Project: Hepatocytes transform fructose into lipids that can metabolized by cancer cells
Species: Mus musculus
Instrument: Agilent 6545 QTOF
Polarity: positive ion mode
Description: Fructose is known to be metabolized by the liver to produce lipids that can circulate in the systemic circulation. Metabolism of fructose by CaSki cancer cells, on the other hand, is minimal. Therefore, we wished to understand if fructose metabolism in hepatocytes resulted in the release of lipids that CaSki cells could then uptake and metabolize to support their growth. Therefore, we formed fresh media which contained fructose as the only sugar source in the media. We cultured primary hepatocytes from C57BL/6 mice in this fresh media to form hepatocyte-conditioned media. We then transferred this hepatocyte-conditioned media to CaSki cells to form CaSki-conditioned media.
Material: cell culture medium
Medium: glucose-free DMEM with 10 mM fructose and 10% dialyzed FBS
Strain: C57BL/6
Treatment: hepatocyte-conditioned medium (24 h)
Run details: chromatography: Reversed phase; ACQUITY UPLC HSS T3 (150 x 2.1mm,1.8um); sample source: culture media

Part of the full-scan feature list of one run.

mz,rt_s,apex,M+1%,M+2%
760.5,39,3.9e2,-,-
487.4,39,3.1e2,-,-
390.9,43,3.5e2,-,-
760.5,44,2.8e2,-,-
412.9,47,3.5e2,-,-
892.5,51,2.9e2,-,-
566.8,53,2.8e2,-,-
487.4,54,3.3e2,-,-
880.8,55,3.1e2,-,-
1452.7,55,3.3e2,-,-
848.5,56,2.9e2,-,-
764.8,58,2.8e2,-,-
440.9,59,5.0e2,-,-
716.4,59,3.5e2,-,-
804.5,59,3.5e2,-,-
412.9,61,3.4e2,-,-
242.9,62,3.9e2,-,-
214.9,62,3.4e2,-,-
892.5,62,2.7e2,-,-
529.4,67,3.6e2,-,-
566.8,67,3.2e2,-,-
487.4,68,3.4e2,-,-
848.5,68,3.2e2,-,-
880.8,70,2.8e2,-,-
487.4,71,2.5e2,-,-
760.5,76,3.8e2,-,-
768.5,77,4.6e2,-,-
1100.3,78,3.2e2,-,-
241.2,79,3.0e2,-,-
158.1,79,4.1e2,-,-
174.1,80,5.6e2,-,-
305.1,80,5.6e2,-,-
180.1,80,5.2e2,-,-
174.1,80,5.0e2,-,-
330.2,80,4.9e2,-,-
206.1,80,3.2e2,-,-
233.1,81,5.3e2,-,-
164.1,81,5.1e2,-,-
179.1,81,4.0e2,-,-
165.1,81,3.7e2,-,-
